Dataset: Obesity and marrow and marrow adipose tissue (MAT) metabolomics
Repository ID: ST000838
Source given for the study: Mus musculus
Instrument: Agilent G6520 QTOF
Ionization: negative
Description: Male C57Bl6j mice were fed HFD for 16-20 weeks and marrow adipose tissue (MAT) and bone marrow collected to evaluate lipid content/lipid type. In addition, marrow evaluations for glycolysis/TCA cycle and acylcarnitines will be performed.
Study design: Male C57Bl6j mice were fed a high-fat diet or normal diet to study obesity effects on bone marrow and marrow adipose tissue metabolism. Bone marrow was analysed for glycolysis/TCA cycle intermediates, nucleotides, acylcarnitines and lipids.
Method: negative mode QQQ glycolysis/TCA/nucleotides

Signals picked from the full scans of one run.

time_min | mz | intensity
24.80 | 173.076 | 3.3e2
24.81 | 253.021 | 5.9e2
24.81 | 501.262 | 4.4e2
24.81 | 444.874 | 3.5e2
24.85 | 337.902 | 1.0e3
24.86 | 291.087 | 1.0e3
24.86 | 372.968 | 4.9e2
24.88 | 638.784 | 4.6e2
24.88 | 59.014 | 2.9e2
24.91 | 500.843 | 4.3e2
24.93 | 313.908 | 8.8e2
24.93 | 462.264 | 6.9e2
24.93 | 284.268 | 4.8e2
24.95 | 332.917 | 5.4e2
24.95 | 156.943 | 3.7e2
24.95 | 367.887 | 3.6e2
24.96 | 257.924 | 1.0e3
24.96 | 413.826 | 5.7e2
24.96 | 338.993 | 5.5e2
24.96 | 233.061 | 4.2e2
24.96 | 490.277 | 3.0e2
24.98 | 259.921 | 7.6e2
24.98 | 136.936 | 7.1e2
24.98 | 490.800 | 6.8e2
24.98 | 444.241 | 5.3e2
24.98 | 235.925 | 4.2e2
25.00 | 260.919 | 7.6e2
25.00 | 407.281 | 6.1e2
25.00 | 515.288 | 4.0e2
25.01 | 160.843 | 6.3e2
25.01 | 353.859 | 4.4e2
25.01 | 346.880 | 4.0e2
25.01 | 517.283 | 3.1e2
25.03 | 214.914 | 4.9e2
25.03 | 380.910 | 3.6e2
25.05 | 209.935 | 7.2e2
25.05 | 530.320 | 3.6e2
25.06 | 577.823 | 3.6e2
25.10 | 257.926 | 1.0e3
25.10 | 289.910 | 1.0e3
25.10 | 291.088 | 7.6e2
25.10 | 518.850 | 5.7e2
25.10 | 259.924 | 5.2e2
25.10 | 367.892 | 4.5e2
25.10 | 372.977 | 4.0e2
25.11 | 338.898 | 1.1e3
25.11 | 578.818 | 7.6e2
25.11 | 501.267 | 4.7e2
25.11 | 505.277 | 4.1e2
25.11 | 173.077 | 3.8e2
25.11 | 491.267 | 2.8e2
25.13 | 550.769 | 5.4e2
25.13 | 444.865 | 5.1e2
25.13 | 176.045 | 4.8e2
25.13 | 529.289 | 4.0e2
25.15 | 395.869 | 1.0e3
25.15 | 235.919 | 5.4e2
25.15 | 500.837 | 4.3e2
25.16 | 198.954 | 9.6e2
25.16 | 354.857 | 4.5e2
25.16 | 368.886 | 4.3e2
25.18 | 330.917 | 8.3e2
25.18 | 162.838 | 7.0e2
25.18 | 346.878 | 6.3e2
25.18 | 439.876 | 3.7e2
25.20 | 330.920 | 8.5e2
25.20 | 230.919 | 3.2e2
25.21 | 462.269 | 5.8e2
25.21 | 477.267 | 4.5e2
25.21 | 198.998 | 4.4e2
25.26 | 543.966 | 7.7e2
25.26 | 501.271 | 3.8e2
25.28 | 577.820 | 3.6e2
25.29 | 414.826 | 3.5e2
25.31 | 440.873 | 7.7e2
25.31 | 475.844 | 6.5e2
25.31 | 380.905 | 4.6e2
25.31 | 256.237 | 4.1e2
25.33 | 372.868 | 8.2e2
25.33 | 290.904 | 7.2e2
25.33 | 325.019 | 5.8e2
25.33 | 284.270 | 5.3e2
25.33 | 444.245 | 5.1e2
25.34 | 638.788 | 4.7e2
25.36 | 371.870 | 9.1e2
25.36 | 407.282 | 5.5e2
25.36 | 595.779 | 4.2e2
25.36 | 473.263 | 4.1e2
25.38 | 536.810 | 6.0e2
25.38 | 353.856 | 4.1e2
25.41 | 281.249 | 5.6e2
25.44 | 397.865 | 1.1e3
25.46 | 257.927 | 7.1e2
25.51 | 290.908 | 7.0e2
25.51 | 543.965 | 6.3e2
25.51 | 594.775 | 5.1e2
25.51 | 198.997 | 3.9e2
25.53 | 398.864 | 9.7e2
25.53 | 475.839 | 7.6e2
25.53 | 476.844 | 6.6e2
25.53 | 533.815 | 4.1e2
25.54 | 257.923 | 8.5e2
25.54 | 477.265 | 3.1e2
25.56 | 501.264 | 4.2e2
25.56 | 353.861 | 3.7e2
25.58 | 259.922 | 8.1e2
25.58 | 492.798 | 3.5e2
25.58 | 577.826 | 3.5e2
25.59 | 535.812 | 6.3e2
25.59 | 455.835 | 4.0e2
25.59 | 176.043 | 3.8e2
25.59 | 500.844 | 3.8e2
25.59 | 116.074 | 3.3e2
25.66 | 257.927 | 8.0e2
25.66 | 325.022 | 5.9e2
25.66 | 488.288 | 5.9e2
25.66 | 473.846 | 4.9e2
25.66 | 439.877 | 3.3e2
25.69 | 314.906 | 1.1e3
25.69 | 430.836 | 8.2e2
25.69 | 233.060 | 5.3e2
25.71 | 128.035 | 7.9e2
25.71 | 440.876 | 6.8e2
25.71 | 346.875 | 6.5e2
25.71 | 332.913 | 5.8e2
25.71 | 354.857 | 5.0e2
25.71 | 491.799 | 3.3e2
25.74 | 353.856 | 4.0e2
25.76 | 395.868 | 1.0e3
25.76 | 156.945 | 6.7e2
25.76 | 198.999 | 4.9e2
25.76 | 638.029 | 4.0e2
25.78 | 276.933 | 6.8e2
25.79 | 209.934 | 7.0e2
25.79 | 594.776 | 6.7e2
25.79 | 486.256 | 5.2e2
25.79 | 444.250 | 4.5e2
25.81 | 260.921 | 3.8e2
25.83 | 59.014 | 8.0e2
25.83 | 259.920 | 4.2e2
25.84 | 368.885 | 4.3e2
25.86 | 233.060 | 5.6e2
25.88 | 268.902 | 7.5e2
25.88 | 488.278 | 5.0e2
25.88 | 156.947 | 4.4e2
25.88 | 214.914 | 3.9e2
25.89 | 290.907 | 7.5e2
25.89 | 490.801 | 7.4e2
25.89 | 407.281 | 5.0e2
25.91 | 335.905 | 9.4e2
25.91 | 289.910 | 7.4e2
25.92 | 160.841 | 5.9e2
25.92 | 504.298 | 2.8e2
25.96 | 367.884 | 4.1e2
25.97 | 276.932 | 6.2e2
26.01 | 444.241 | 3.2e2
26.04 | 290.904 | 6.3e2
26.04 | 59.014 | 5.6e2
26.04 | 550.765 | 4.6e2
26.06 | 501.268 | 3.5e2
26.06 | 522.992 | 3.1e2
26.07 | 259.922 | 6.3e2
26.09 | 313.909 | 7.4e2
26.09 | 473.844 | 4.7e2
26.11 | 488.287 | 6.2e2
26.11 | 444.864 | 5.2e2
26.11 | 353.857 | 4.4e2
26.11 | 407.277 | 3.1e2
26.12 | 638.788 | 4.0e2
26.14 | 260.918 | 6.2e2
26.14 | 500.835 | 4.6e2
26.14 | 354.858 | 3.2e2
26.14 | 442.014 | 2.9e2
26.16 | 198.954 | 7.4e2
26.17 | 59.014 | 1.0e3
26.17 | 294.890 | 9.3e2
26.17 | 198.997 | 5.9e2
26.17 | 290.909 | 5.5e2
26.19 | 338.900 | 8.6e2
26.19 | 413.824 | 4.9e2
26.22 | 535.811 | 7.9e2
26.24 | 470.254 | 4.0e2
26.26 | 257.926 | 9.1e2
26.26 | 475.845 | 7.1e2
26.26 | 325.016 | 5.6e2
26.26 | 433.300 | 5.3e2
26.27 | 162.838 | 7.1e2
26.27 | 594.778 | 6.3e2
26.27 | 290.904 | 6.1e2
26.27 | 155.946 | 5.7e2
26.27 | 638.029 | 3.5e2
26.27 | 414.820 | 3.4e2
26.29 | 128.035 | 9.1e2
26.29 | 638.778 | 4.2e2
26.32 | 332.914 | 5.5e2
26.34 | 314.904 | 8.0e2
26.34 | 440.872 | 7.3e2
26.34 | 550.766 | 4.8e2
26.34 | 444.246 | 4.5e2
26.36 | 313.906 | 6.2e2
